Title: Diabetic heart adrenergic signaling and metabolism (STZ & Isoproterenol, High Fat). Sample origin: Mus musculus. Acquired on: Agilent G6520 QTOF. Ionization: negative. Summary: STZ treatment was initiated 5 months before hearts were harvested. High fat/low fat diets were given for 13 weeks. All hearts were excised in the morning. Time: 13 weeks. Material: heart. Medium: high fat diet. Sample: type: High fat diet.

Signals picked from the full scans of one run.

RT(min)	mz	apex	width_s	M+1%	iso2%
19.69	287.935	1.6e3	13	-	-
19.69	656.081	8.9e2	8	-	-
19.71	230.009	2.6e3	25	-	-
19.71	289.929	8.7e2	15	-	-
19.72	198.943	2.5e3	31	13	-
19.72	247.033	2.0e3	20	-	-
19.74	508.085	2.6e3	9	21	-
19.76	336.882	1.9e3	31	-	-
19.79	258.908	3.2e3	65	-	-
19.79	487.261	1.5e3	28	-	-
19.79	461.251	1.5e3	34	-	-
19.79	364.873	1.2e3	11	-	-
19.79	489.257	1.1e3	19	-	-
19.79	156.934	9.2e2	12	-	-
19.81	292.876	2.4e3	13	-	-
19.81	310.886	1.5e3	10	-	-
19.81	138.931	1.1e3	37	-	-
19.81	257.911	9.6e2	31	-	-
19.81	643.087	8.5e2	11	-	-
19.82	208.922	4.5e3	16	-	-
19.82	233.911	2.8e3	16	-	-
19.82	196.890	1.1e3	27	-	-
19.82	268.887	9.4e2	11	-	-
19.84	234.907	2.4e3	31	15	-
19.84	210.919	1.9e3	13	-	-
19.84	214.902	1.8e3	16	-	-
19.84	196.893	1.2e3	17	-	-
19.84	174.943	1.1e3	17	-	-
19.86	230.986	1.9e3	10	-	-
19.89	337.039	9.4e2	9	-	-
19.90	307.063	1.1e3	13	-	-
19.92	441.948	9.9e2	12	-	-
19.94	369.022	3.1e3	11	26	-
19.94	324.928	2.6e3	11	14	-
19.95	304.045	2.9e3	11	-	-
19.95	428.025	2.5e3	8	-	-
19.95	421.965	1.4e3	12	-	-
19.95	423.009	1.3e3	13	-	-
19.95	513.020	1.1e3	11	-	-
19.97	450.010	3.4e3	13	-	-
19.97	435.045	1.9e3	12	22	-
19.97	349.047	1.5e3	12	-	-
19.99	579.965	4.8e3	9	29	26
19.99	419.968	3.3e3	12	-	-
19.99	509.977	1.6e3	12	-	-
19.99	737.051	1.5e3	9	28	-
19.99	383.039	1.4e3	9	-	-
19.99	385.997	1.2e3	10	-	-
19.99	639.927	1.2e3	11	-	-
19.99	372.035	1.1e3	14	-	-
19.99	657.943	1.1e3	7	-	-
20.00	561.952	3.7e3	10	33	-
20.00	360.057	3.5e3	12	-	-
20.00	426.002	2.1e3	7	20	-
20.00	1062.124	2.0e3	9	37	-
20.00	1040.143	1.6e3	8	40	-
20.00	701.074	1.5e3	10	23	-
20.00	390.002	1.4e3	13	-	-
20.00	439.031	1.2e3	11	-	-
20.02	210.988	4.9e3	15	-	-
20.02	753.044	2.8e3	10	35	-
20.02	704.124	2.7e3	10	28	21
20.02	653.112	1.9e3	10	30	-
20.02	384.990	1.7e3	10	-	-
20.02	192.978	1.4e3	12	-	-
20.02	730.091	1.3e3	10	-	-
20.02	517.020	1.2e3	11	-	-
20.02	527.984	1.2e3	10	-	-
20.02	432.000	1.1e3	13	-	-
20.04	576.049	3.7e3	10	19	-
20.04	150.970	1.8e3	11	-	-
20.04	606.059	1.6e3	12	-	-
20.04	835.020	1.0e3	6	38	-
20.04	707.109	9.6e2	8	-	-
20.05	588.050	2.3e3	9	18	-
20.05	523.945	8.8e2	6	-	-
20.07	604.044	2.5e3	9	26	-
20.07	485.967	1.7e3	10	-	-
20.07	813.044	1.5e3	6	-	-
20.07	487.973	1.3e3	8	-	-
20.07	603.933	1.2e3	66	-	-
20.07	529.972	1.1e3	6	-	-
20.07	545.932	8.3e2	7	-	-
20.09	459.029	2.3e3	7	-	-
20.09	585.949	1.4e3	8	28	-
20.09	583.940	1.2e3	8	-	-
20.09	565.940	9.7e2	11	-	-
20.09	601.919	9.4e2	6	-	-
20.10	459.979	2.8e3	7	25	-
20.14	78.953	4.3e3	50	-	-
20.14	121.021	1.9e3	8	-	-
20.15	165.008	1.2e3	9	-	-
20.15	340.857	9.6e2	8	-	-
20.15	276.873	9.4e2	9	-	-
20.17	1033.901	2.5e3	9	-	-
20.17	352.844	1.7e3	10	-	-
20.19	214.880	1.7e3	16	-	-
20.19	134.914	1.0e3	42	-	-
20.20	178.873	1.4e3	14	-	-
20.20	158.921	1.3e3	8	-	-
